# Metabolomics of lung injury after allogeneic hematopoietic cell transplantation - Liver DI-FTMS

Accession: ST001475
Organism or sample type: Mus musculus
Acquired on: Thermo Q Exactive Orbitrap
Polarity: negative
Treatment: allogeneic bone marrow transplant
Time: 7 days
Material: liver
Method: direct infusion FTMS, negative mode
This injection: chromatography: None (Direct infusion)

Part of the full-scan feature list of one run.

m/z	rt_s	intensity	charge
277.185	441	5.0e6	-
283.265	441	4.5e6	1
305.216	441	2.7e6	-
205.160	441	1.4e6	-
216.082	441	1.2e6	-
767.526	441	8.6e5	-
220.147	441	6.6e5	-
220.177	441	2.9e5	-
1294.830	441	1.8e5	-
173.442	441	1.6e5	-
795.557	441	1.6e5	-
789.528	441	1.6e5	-
234.163	441	1.5e5	-
1560.810	441	1.2e5	-
799.570	441	1.0e5	-
776.573	441	1.0e5	-
457.333	441	8.8e4	-
1128.844	441	8.1e4	-
745.550	441	7.9e4	-
748.933	441	7.1e4	-
179.108	441	6.5e4	-
204.086	441	6.4e4	-
914.919	441	6.4e4	-
221.155	441	4.6e4	-
742.532	441	4.4e4	-
297.048	441	4.0e4	-
487.344	441	3.3e4	-
195.139	441	3.3e4	-
503.339	441	3.2e4	-
1428.809	441	2.7e4	-
813.599	441	2.5e4	-
765.520	446	1.2e6	-
764.516	446	5.7e5	-
738.510	446	4.7e5	-
257.240	446	2.1e5	-
1394.824	446	1.9e5	-
1360.822	446	1.8e5	1
1228.838	446	1.4e5	-
1384.805	446	1.3e5	-
1526.807	446	1.1e5	-
1494.817	446	1.1e5	-
1260.828	446	9.6e4	-
748.529	446	9.5e4	-
1328.832	446	8.3e4	-
516.956	446	6.7e4	-
1426.814	446	6.3e4	-
291.198	446	6.3e4	-
831.596	446	3.4e4	-
804.568	446	3.1e4	-
1386.837	446	3.0e4	-
1104.921	446	2.9e4	-
749.520	446	2.6e4	-
250.158	446	2.5e4	-
255.234	452	5.8e6	-
219.179	452	4.0e4	-
219.179	452	2.6e4	-
219.177	462	5.5e5	-
529.464	462	2.2e5	1
219.178	462	2.0e5	-
772.527	462	1.6e4	-
739.513	468	3.1e5	-
781.573	468	3.7e4	-
777.543	468	2.5e4	-
753.531	468	2.0e4	-
860.530	473	1.8e4	-
257.240	479	2.3e5	-
740.516	484	2.7e5	1
789.528	484	2.5e5	-
795.557	484	2.2e5	-
260.250	484	1.7e5	-
723.518	484	1.6e5	1
745.551	484	1.3e5	-
748.529	484	1.1e5	1
793.542	484	1.1e5	1
770.545	484	8.9e4	-
792.555	484	8.2e4	-
743.535	484	7.7e4	-
721.533	484	7.2e4	-
749.564	484	6.3e4	1
724.543	484	6.3e4	-
339.218	484	5.7e4	-
279.191	484	4.7e4	-
772.526	484	4.0e4	-
752.574	484	3.4e4	-
781.591	484	3.4e4	-
783.597	484	3.4e4	-
786.509	484	2.9e4	-
500.279	484	2.8e4	-
819.587	484	2.8e4	-
796.524	484	2.7e4	-
291.200	489	5.9e6	-
216.082	489	1.3e6	-
217.066	489	3.6e5	1
297.171	489	3.0e5	1
1218.818	489	2.7e5	-
1295.833	489	5.7e4	-
1385.807	489	4.7e4	-
1326.820	489	4.1e4	-
466.959	489	4.1e4	-
1220.852	489	3.6e4	-
1346.826	489	3.4e4	-
832.577	489	3.4e4	-
856.578	489	3.3e4	-
823.574	489	2.9e4	-
812.595	489	2.8e4	-
719.526	495	8.8e4	-
241.218	495	7.4e4	-
535.438	495	6.8e4	-
779.584	495	6.3e4	-
804.588	495	4.6e4	1
782.594	495	3.9e4	-
709.553	495	3.1e4	-
283.265	500	6.5e6	-
305.216	500	3.3e6	-
766.540	500	2.3e6	1
256.237	500	1.9e6	-
205.160	500	1.8e6	1
765.520	500	1.8e6	1
762.510	500	1.4e6	1
766.524	500	1.3e6	1
769.533	500	1.3e6	-
279.233	500	1.2e6	1
771.540	500	1.1e6	1
770.536	500	1.1e6	1
278.188	500	8.8e5	-
790.541	500	7.7e5	1
738.510	500	6.9e5	-
793.551	500	5.5e5	1
774.550	500	4.4e5	1
741.520	500	4.3e5	1
788.525	500	4.2e5	1
791.535	500	4.1e5	1
327.234	500	4.0e5	1
303.234	500	3.9e5	1
742.541	500	3.9e5	1
772.560	500	3.2e5	1
311.187	500	3.2e5	-
722.515	500	3.2e5	-
223.029	500	3.1e5	-
775.553	500	3.0e5	1
227.202	500	2.9e5	-
745.533	500	2.4e5	-
750.546	500	2.2e5	1
261.254	500	2.2e5	-
746.536	500	2.1e5	-
259.247	500	2.0e5	-
740.525	500	2.0e5	1
714.509	500	1.9e5	1
797.564	500	1.9e5	-
796.561	500	1.9e5	1
775.571	500	1.9e5	1
747.540	500	1.8e5	1
746.515	500	1.8e5	1
282.253	500	1.7e5	1
253.218	500	1.7e5	-
321.175	500	1.6e5	-
799.570	500	1.6e5	1
778.563	500	1.4e5	1
173.442	500	1.3e5	-
717.519	500	1.3e5	-
359.298	500	1.3e5	-
277.218	500	1.3e5	-
285.271	500	1.2e5	-
258.243	500	1.2e5	-
262.257	500	1.2e5	-
507.406	500	1.1e5	1
325.203	500	1.1e5	-
718.523	500	1.0e5	-
239.060	500	9.8e4	-
485.339	500	9.6e4	-
295.155	500	9.5e4	-
748.530	500	9.4e4	-
263.260	500	9.3e4	-
746.554	500	9.3e4	-
747.557	500	9.1e4	-
1308.847	500	8.7e4	-
374.245	500	8.1e4	-
722.536	500	7.9e4	-
720.530	500	7.8e4	-
1374.838	500	7.8e4	-
1208.852	500	7.8e4	-
723.539	500	7.8e4	-
269.249	500	7.5e4	-
748.561	500	7.1e4	-
1408.841	500	6.9e4	-
780.588	500	6.6e4	-
264.264	500	6.5e4	-
1474.833	500	6.5e4	-
293.207	500	6.3e4	-
410.315	500	6.0e4	-
193.022	500	5.6e4	-
336.328	500	5.5e4	-
231.069	500	5.3e4	-
794.572	500	5.2e4	1
527.448	500	5.2e4	-
203.989	500	5.2e4	-
1428.825	500	5.0e4	-
199.171	500	4.9e4	-
860.602	500	4.8e4	-
311.296	500	4.8e4	-
1120.836	500	4.7e4	-
1508.835	500	4.3e4	-
265.267	500	4.2e4	-
725.546	500	4.2e4	-
751.571	500	4.2e4	-
775.526	500	4.0e4	-
1114.849	500	3.9e4	-
367.250	500	3.9e4	-
751.540	500	3.8e4	-
1028.851	500	3.7e4	-
1195.840	500	3.6e4	-
197.976	500	3.4e4	-
828.564	500	3.0e4	-
387.329	506	5.1e4	-
205.159	511	7.5e5	1
219.176	516	2.1e7	-
1018.830	516	8.5e4	-
341.197	516	4.0e4	-
1285.804	516	3.3e4	-
887.850	516	3.1e4	-
878.593	516	2.9e4	-
793.504	516	2.7e4	-
202.079	522	6.8e6	-
1484.799	522	1.9e5	-
279.191	522	3.8e4	-
731.763	522	2.6e4	-
1150.806	522	2.4e4	-
219.176	538	1.4e7	1
1486.831	549	2.7e4	-
293.207	554	4.3e4	-
832.580	554	3.3e4	1
856.581	554	3.0e4	-
831.594	554	2.5e4	-
221.155	554	2.4e4	-
1472.853	554	2.3e4	-
780.559	554	2.1e4	-
841.554	565	2.7e4	-
1582.772	565	2.3e4	-
822.521	565	2.3e4	-
219.176	570	1.7e7	-
291.200	570	5.6e6	-
277.185	570	5.5e6	-
776.545	570	3.9e4	-
832.580	570	3.6e4	-
831.595	570	3.2e4	-
799.571	570	3.2e4	-
861.605	570	3.0e4	-
1339.860	570	2.3e4	-
1139.926	570	2.0e4	-
869.517	576	2.7e4	-
908.604	576	2.1e4	-
778.552	581	2.2e4	-
1195.840	587	2.1e4	-
827.565	592	4.4e4	-
819.518	592	3.5e4	-
745.504	592	3.1e4	-
258.243	592	2.9e4	-
938.935	592	2.6e4	-
253.145	608	2.2e4	-
219.176	614	1.3e7	-
